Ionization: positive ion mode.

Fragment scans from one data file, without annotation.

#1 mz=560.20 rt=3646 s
**large, over 10%** 560.200
